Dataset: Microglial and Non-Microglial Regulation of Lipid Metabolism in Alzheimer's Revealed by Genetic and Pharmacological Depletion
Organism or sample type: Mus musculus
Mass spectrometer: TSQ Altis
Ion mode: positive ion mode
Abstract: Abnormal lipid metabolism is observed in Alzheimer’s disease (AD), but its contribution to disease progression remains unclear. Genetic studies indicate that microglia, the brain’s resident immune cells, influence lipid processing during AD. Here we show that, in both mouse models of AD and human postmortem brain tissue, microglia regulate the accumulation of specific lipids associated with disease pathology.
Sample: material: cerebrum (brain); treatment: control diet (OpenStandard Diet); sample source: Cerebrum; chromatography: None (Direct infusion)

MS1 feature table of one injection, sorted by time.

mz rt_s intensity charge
876.8 45 2.6e5 -
828.0 45 2.4e5 -
912.3 45 2.4e5 -
691.6 45 2.3e5 -
547.1 45 2.2e5 -
633.9 45 2.2e5 -
554.7 45 2.2e5 -
674.4 46 1.7e6 -
840.6 46 1.1e6 1
695.5 46 5.9e5 -
848.5 46 5.9e5 1
844.7 46 3.4e5 -
697.5 46 2.5e5 -
897.2 46 2.5e5 -
931.1 46 2.3e5 1
943.5 46 2.2e5 1
792.6 47 1.2e6 -
791.6 47 7.1e5 -
838.6 47 5.9e5 1
899.7 47 3.5e5 -
901.8 47 2.9e5 -
733.6 47 2.6e5 -
897.7 47 2.5e5 -
951.2 47 2.4e5 -
950.3 47 2.4e5 -
998.4 47 2.3e5 -
993.8 47 2.2e5 -
758.5 48 5.4e5 -
653.5 48 3.6e5 -
876.4 48 2.7e5 -
872.7 48 2.6e5 -
878.8 48 2.4e5 -
647.6 48 2.4e5 -
708.5 49 3.1e5 -
709.6 49 2.8e5 -
705.4 49 2.6e5 -
884.6 49 2.6e5 -
881.1 49 2.5e5 1
710.7 50 3.5e5 -
547.4 50 2.6e5 -
904.8 50 2.5e5 -
717.7 50 2.4e5 -
522.5 52 9.7e5 1
712.3 52 3.4e5 -
722.2 52 2.5e5 -
602.7 53 2.6e5 -
692.7 53 2.4e5 -
991.9 53 2.2e5 -
918.5 55 3.1e5 -
718.2 59 2.4e5 -
719.1 59 2.4e5 -
753.6 302 7.5e5 -
711.0 302 3.6e5 -
854.5 302 2.8e5 -
676.2 302 2.6e5 -
847.5 302 2.5e5 -
629.1 302 2.5e5 -
822.0 302 2.5e5 -
704.7 302 2.4e5 -
641.3 302 2.3e5 -
659.8 302 2.2e5 -
747.3 303 4.3e5 -
844.3 303 3.4e5 -
651.4 303 3.3e5 -
697.4 303 2.7e5 -
917.3 303 2.6e5 -
715.5 303 2.5e5 -
717.7 303 2.4e5 -
921.7 303 2.4e5 -
699.4 303 2.3e5 -
639.4 303 2.3e5 -
953.1 303 2.2e5 1
621.4 304 3.9e5 -
749.3 304 3.8e5 -
653.2 304 3.2e5 1
622.5 304 3.1e5 -
744.9 304 2.6e5 -
930.4 304 2.4e5 -
859.6 304 2.4e5 -
853.2 304 2.4e5 -
726.7 304 2.3e5 -
912.7 304 2.2e5 -
944.1 304 2.2e5 -
714.2 304 2.2e5 -
719.5 304 2.2e5 -
914.9 305 3.6e5 -
828.7 305 3.4e5 -
868.8 305 2.5e5 -
600.9 305 2.3e5 -
957.3 305 2.2e5 -
773.6 305 5.1e5 -
897.9 305 3.1e5 -
709.3 305 2.5e5 -
863.6 305 2.5e5 -
664.5 305 2.3e5 -
730.7 306 4.8e5 -
897.4 306 3.7e5 -
824.5 306 3.1e5 -
882.6 306 2.5e5 -
944.5 306 2.4e5 1
